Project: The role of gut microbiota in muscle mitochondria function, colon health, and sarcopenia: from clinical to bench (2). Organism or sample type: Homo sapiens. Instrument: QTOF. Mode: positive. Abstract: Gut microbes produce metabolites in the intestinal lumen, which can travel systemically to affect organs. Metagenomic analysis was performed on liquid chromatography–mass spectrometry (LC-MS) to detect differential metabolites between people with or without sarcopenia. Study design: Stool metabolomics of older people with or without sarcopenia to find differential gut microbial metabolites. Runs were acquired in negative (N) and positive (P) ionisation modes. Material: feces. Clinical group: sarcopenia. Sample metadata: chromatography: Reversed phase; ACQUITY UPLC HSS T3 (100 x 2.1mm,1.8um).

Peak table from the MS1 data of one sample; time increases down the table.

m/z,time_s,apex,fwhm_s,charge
87.0,318,4.9e2,23,-
200.2,318,3.3e2,5,-
342.2,318,2.9e2,6,-
462.2,318,1.8e3,3,1
422.2,318,6.2e2,3,-
846.2,318,5.9e2,2,-
478.1,318,5.9e2,2,-
956.4,318,5.5e2,2,-
321.2,318,5.3e2,4,-
640.4,318,4.3e2,2,-
383.1,318,3.9e2,2,-
847.5,318,3.8e2,2,-
360.2,318,3.2e2,5,-
585.3,319,1.4e3,4,1
573.3,319,1.2e3,3,1
163.1,319,7.7e2,13,-
847.8,319,4.6e2,2,-
349.2,319,4.0e2,6,-
209.2,319,3.5e2,6,-
227.2,319,3.1e2,3,-
848.2,319,2.9e2,2,-
645.3,319,7.4e2,3,-
862.5,319,4.8e2,3,-
860.9,319,4.6e2,2,-
860.5,319,4.1e2,2,-
862.2,319,4.1e2,2,-
267.2,319,3.6e2,4,-
323.2,319,3.5e2,8,-
83.0,319,3.0e2,2,-
101.9,320,1.5e3,33,-
210.1,320,1.1e3,3,-
565.2,320,8.6e2,3,-
338.2,320,7.3e2,3,-
875.5,320,5.7e2,2,-
305.2,320,4.4e2,4,-
265.2,320,3.9e2,4,-
335.2,320,1.2e3,3,-
503.2,320,8.4e2,3,-
195.0,320,8.1e2,2,-
607.3,320,7.2e2,7,-
389.2,320,6.9e2,3,-
877.2,320,4.7e2,2,-
227.1,320,4.4e2,18,-
307.2,320,4.2e2,7,-
889.9,320,4.0e2,2,-
876.9,320,3.9e2,2,-
588.3,320,3.5e2,2,-
365.2,320,3.5e2,6,-
195.1,320,3.5e2,3,-
877.5,320,3.2e2,2,-
631.3,321,7.5e2,2,-
890.2,321,5.9e2,2,-
891.9,321,5.3e2,2,-
891.5,321,3.9e2,2,-
906.5,321,5.4e2,2,-
921.6,322,3.6e2,2,-
1017.2,322,7.8e2,4,-
921.2,322,4.1e2,3,-
920.9,322,3.7e2,2,-
705.2,323,3.6e2,3,-
933.9,323,2.8e2,2,-
915.2,323,1.6e3,4,1
935.6,323,3.5e2,2,-
496.2,324,9.8e2,5,-
426.1,324,1.5e3,4,-
386.1,324,1.3e3,4,-
948.9,324,5.8e2,3,-
950.2,324,4.8e2,2,-
949.3,324,4.7e2,2,-
934.2,324,4.5e2,3,-
545.3,324,4.3e2,5,-
950.9,324,4.3e2,3,-
935.9,324,4.2e2,3,-
1018.2,324,4.0e2,3,-
606.3,325,2.4e3,3,-
413.3,325,1.5e3,2,-
963.6,325,7.9e2,2,-
965.2,325,7.2e2,3,-
963.9,325,6.9e2,2,1
950.6,325,6.5e2,3,-
727.2,325,6.4e2,2,-
728.2,325,6.4e2,2,-
727.5,325,6.3e2,2,-
717.5,325,5.3e2,2,-
716.2,325,5.2e2,3,1
487.2,325,4.5e2,2,-
547.3,325,3.2e2,2,-
728.5,325,8.4e2,2,-
442.1,325,8.1e2,3,-
979.6,325,7.6e2,2,-
980.3,325,7.4e2,3,-
977.9,325,7.1e2,3,1
965.6,325,5.8e2,2,-
738.0,325,5.8e2,2,1
728.7,325,5.5e2,2,-
727.0,325,5.3e2,2,-
963.3,325,5.0e2,2,-
981.6,325,4.1e2,2,-
185.1,326,1.6e3,8,-
140.0,326,1.5e3,8,-
738.2,326,1.1e3,3,1
749.2,326,9.7e2,3,-
739.5,326,9.5e2,3,1
739.7,326,9.4e2,3,1
979.9,326,9.1e2,3,-
978.3,326,8.4e2,3,-
978.6,326,7.5e2,2,-
751.0,326,7.3e2,2,-
738.5,326,7.2e2,2,-
992.6,326,6.2e2,2,1
163.1,326,5.0e2,7,-
750.5,326,1.4e3,3,1
750.7,326,1.1e3,3,1
992.9,326,1.1e3,3,-
994.6,326,1.1e3,3,-
101.9,326,1.1e3,7,-
994.9,326,9.2e2,3,-
750.2,326,9.0e2,3,-
749.5,326,8.4e2,3,-
993.3,326,8.0e2,3,1
749.0,326,6.2e2,2,-
996.6,326,4.0e2,2,-
761.5,327,1.4e3,3,1
761.7,327,1.2e3,2,1
760.2,327,1.1e3,3,-
1007.6,327,1.0e3,3,-
1009.6,327,1.0e3,2,-
1009.3,327,1.0e3,3,1
760.5,327,1.0e3,2,-
761.2,327,9.5e2,3,1
1008.0,327,8.7e2,2,1
772.2,327,8.1e2,2,-
762.0,327,6.3e2,2,-
1007.3,327,6.2e2,2,1
760.7,327,5.6e2,2,-
760.0,327,5.3e2,3,-
762.2,327,2.9e2,2,-
772.5,327,1.3e3,2,1
772.8,327,1.2e3,3,1
1023.9,327,1.1e3,3,-
771.2,327,1.0e3,3,-
1022.6,327,9.6e2,2,1
772.3,327,8.5e2,3,1
771.5,327,8.5e2,3,-
1022.3,327,8.2e2,3,-
1022.0,327,7.1e2,2,1
143.0,327,5.2e2,5,-
621.8,327,3.8e2,2,-
257.0,328,1.4e3,7,-
1038.6,328,1.3e3,3,-
181.0,328,1.2e3,6,-
783.5,328,1.2e3,3,1
1037.3,328,1.1e3,3,1
783.3,328,9.6e2,2,1
1039.0,328,8.9e2,3,1
1024.3,328,8.4e2,3,1
771.0,328,7.6e2,2,-
773.0,328,7.0e2,2,-
782.0,328,6.6e2,3,-
784.0,328,6.0e2,3,1
782.7,328,5.5e2,2,-
784.2,328,5.1e2,2,-
1025.9,328,4.1e2,2,-
782.2,328,1.0e3,3,-
783.7,328,1.0e3,3,1
1037.0,328,9.4e2,3,-
782.5,328,7.7e2,3,-
1040.3,328,6.9e2,2,-
793.0,328,6.7e2,2,1
1036.6,328,5.4e2,3,1
1040.6,328,4.6e2,2,-
1059.0,328,3.2e2,2,-
794.5,329,1.3e3,3,1
794.7,329,1.2e3,3,1
1053.3,329,1.1e3,3,-
793.3,329,9.6e2,3,1
1051.6,329,9.4e2,3,-
1053.6,329,9.2e2,3,1
793.5,329,7.9e2,3,-
1052.0,329,6.9e2,2,1
795.0,329,6.7e2,2,1
1055.3,329,6.0e2,2,-
527.2,329,5.7e2,3,-
1055.0,329,5.6e2,3,-
159.0,329,5.0e2,7,-
1051.3,329,4.9e2,2,1
793.7,329,4.8e2,3,-
799.7,329,4.7e2,2,-
639.2,329,4.5e2,2,-
795.2,329,3.8e2,2,-
105.0,329,3.7e2,5,-
816.3,329,1.0e3,3,1
1066.7,329,8.7e2,3,1
794.3,329,8.3e2,3,1
804.0,329,7.9e2,3,-
1070.0,329,6.5e2,2,-
263.0,329,5.6e2,5,-
339.0,329,4.7e2,5,-
1075.0,329,4.3e2,2,-
649.1,329,3.6e2,2,-
806.2,329,3.4e2,2,-
1058.6,329,3.3e2,2,-
573.3,330,1.7e3,3,1
805.5,330,1.4e3,3,1
1068.0,330,1.1e3,3,-
804.5,330,1.1e3,3,-
1081.0,330,1.0e3,3,-
805.7,330,1.0e3,3,1
804.3,330,1.0e3,3,-
1068.3,330,9.6e2,3,1
1066.3,330,9.4e2,3,-
806.0,330,7.4e2,2,1
804.8,330,6.7e2,2,-
806.5,330,6.3e2,2,1
1066.0,330,6.0e2,3,1
657.0,330,4.8e2,2,-
809.5,330,3.5e2,2,-
810.8,330,3.3e2,2,-
1088.0,330,2.9e2,2,-
816.5,330,1.6e3,3,1
815.3,330,1.2e3,3,1
816.8,330,1.2e3,3,1
1083.0,330,1.1e3,3,1
1082.7,330,1.0e3,3,-
815.5,330,9.9e2,3,-
1081.3,330,8.2e2,3,1
828.0,330,7.5e2,2,1
815.0,330,6.3e2,3,-
1080.7,330,6.0e2,2,1
822.0,330,5.1e2,2,-
1084.6,330,5.0e2,2,-
656.8,330,4.8e2,2,-
656.6,330,4.1e2,2,-
827.5,331,1.5e3,3,1
827.8,331,1.4e3,3,1
1097.3,331,1.3e3,3,-
826.5,331,1.2e3,3,1
1095.7,331,9.8e2,3,-
1097.7,331,9.7e2,3,1
826.8,331,8.2e2,2,-
1096.0,331,7.9e2,3,1
815.8,331,7.0e2,3,-
826.0,331,6.7e2,2,1
665.8,331,6.7e2,2,-
1095.3,331,6.4e2,2,1
828.3,331,5.9e2,2,-
665.6,331,5.7e2,2,1
817.5,331,5.0e2,2,1
831.5,331,4.4e2,2,1
820.5,331,4.4e2,2,-
590.3,331,2.3e3,3,1
838.5,331,1.8e3,2,1
826.3,331,1.5e3,3,1
838.8,331,1.5e3,2,1
849.5,331,1.4e3,2,1
838.3,331,1.1e3,2,1
837.3,331,1.1e3,3,1
837.5,331,1.1e3,3,-
837.0,331,9.3e2,2,1
839.0,331,8.5e2,2,1
850.0,331,8.0e2,2,1
674.4,331,8.0e2,2,-
837.8,331,6.8e2,2,-
674.6,331,6.3e2,2,-
683.2,331,6.0e2,2,-
850.3,331,4.1e2,2,-
849.8,332,1.1e3,2,1
860.5,332,1.1e3,2,1
848.5,332,1.0e3,2,1
860.8,332,9.9e2,2,1
848.3,332,9.1e2,2,-
860.3,332,8.3e2,2,1
848.8,332,7.0e2,2,-
859.8,332,6.4e2,2,-
859.1,332,5.7e2,2,-
848.1,332,5.1e2,2,-
859.5,332,8.7e2,2,-
859.3,332,8.0e2,2,-
920.3,332,7.1e2,3,-
871.8,332,5.6e2,4,1
872.0,332,4.9e2,3,-
870.1,332,4.6e2,2,1
870.8,332,3.8e2,3,-
871.5,333,6.9e2,4,1
870.3,333,6.6e2,2,1
193.0,334,1.1e3,4,-
970.2,334,5.5e2,2,-
881.5,334,4.7e2,3,-
881.0,334,4.0e2,2,-
881.8,334,3.7e2,2,-
989.2,334,9.9e2,4,1
892.6,334,6.8e2,3,1
882.7,334,6.1e2,3,-
882.5,334,6.0e2,3,-
882.3,334,5.3e2,3,-
881.3,334,5.1e2,4,-
892.2,334,4.0e2,2,-
892.9,334,3.8e2,2,-
893.8,335,9.5e2,3,1
893.5,335,9.3e2,3,1
892.3,335,5.7e2,2,1
894.0,335,5.0e2,2,1
903.1,335,4.5e2,2,-
921.3,335,4.3e2,4,-
904.6,335,1.1e3,3,1
915.8,335,9.2e2,3,1
278.2,335,8.1e2,2,-
904.8,335,8.1e2,3,1
903.6,335,7.1e2,2,1
916.6,335,6.6e2,2,1
903.3,335,6.6e2,3,1
903.8,335,5.9e2,2,-
726.5,335,5.1e2,2,-
727.3,335,4.7e2,3,1
905.3,335,4.1e2,2,-
926.8,336,1.1e3,3,1
915.6,336,1.0e3,3,1
736.3,336,8.8e2,2,1
925.3,336,8.5e2,3,1
925.6,336,8.3e2,2,1
927.1,336,7.8e2,3,1
916.1,336,7.4e2,2,1
914.6,336,7.4e2,2,1
914.3,336,6.4e2,3,-
736.1,336,6.3e2,3,1
727.4,336,6.1e2,2,1
745.3,336,6.0e2,2,-
925.1,336,5.7e2,2,1
905.1,336,5.6e2,3,1
744.1,336,4.8e2,2,-
927.3,336,4.7e2,2,-
735.3,336,4.2e2,2,-
726.3,336,4.0e2,2,-
914.1,336,4.0e2,3,-
727.7,336,3.9e2,2,-
736.9,336,3.7e2,2,-
744.6,336,3.5e2,2,-
909.8,336,3.3e2,2,-
440.2,336,1.5e3,3,1
937.8,336,1.3e3,2,1
926.6,336,1.2e3,3,1
937.6,336,1.0e3,3,1
753.8,336,9.7e2,2,1
936.3,336,8.8e2,3,1
753.6,336,8.4e2,3,1
744.8,336,8.1e2,2,1
745.0,336,8.0e2,3,-
754.0,336,7.9e2,2,1
938.1,336,7.8e2,2,1
761.5,336,7.4e2,2,-
745.2,336,7.0e2,2,-
752.7,336,6.2e2,2,-
936.8,336,6.0e2,2,-
754.7,336,5.9e2,2,-
925.8,336,5.6e2,2,-
938.3,336,5.4e2,2,1
744.3,336,5.4e2,2,-
736.5,336,5.3e2,2,-
754.5,336,4.7e2,2,-
936.1,336,4.3e2,3,-
947.1,336,4.1e2,2,-
735.9,336,3.7e2,2,-
948.8,337,1.2e3,2,1
948.6,337,1.1e3,3,1
959.6,337,9.2e2,3,1
762.7,337,9.1e2,3,1
947.4,337,8.8e2,3,1
762.5,337,8.7e2,3,1
947.6,337,8.0e2,2,1
936.6,337,7.7e2,2,1
949.1,337,7.6e2,2,1
770.3,337,6.6e2,2,-
762.3,337,6.6e2,3,1
763.5,337,6.5e2,2,-
752.6,337,5.9e2,2,-
762.9,337,5.9e2,2,-
947.8,337,5.9e2,2,-
761.7,337,5.8e2,2,-
949.3,337,5.5e2,2,1
753.4,337,5.1e2,2,-
948.1,337,4.0e2,2,-
941.6,337,3.2e2,2,-
970.8,337,1.0e3,2,1
959.9,337,9.6e2,3,1
780.3,337,9.2e2,2,1
771.3,337,8.8e2,2,1
771.5,337,8.3e2,2,1
780.1,337,7.8e2,2,1
958.6,337,7.1e2,2,1
960.1,337,7.0e2,2,1
969.6,337,6.9e2,2,-
958.4,337,6.5e2,2,1
771.7,337,5.7e2,2,-
159.0,337,5.4e2,37,-
770.5,337,4.7e2,2,-
779.9,337,4.7e2,2,-
959.1,337,3.5e2,2,-
128.0,338,2.4e3,3,-
561.3,338,1.5e3,3,-
788.9,338,8.5e2,2,1
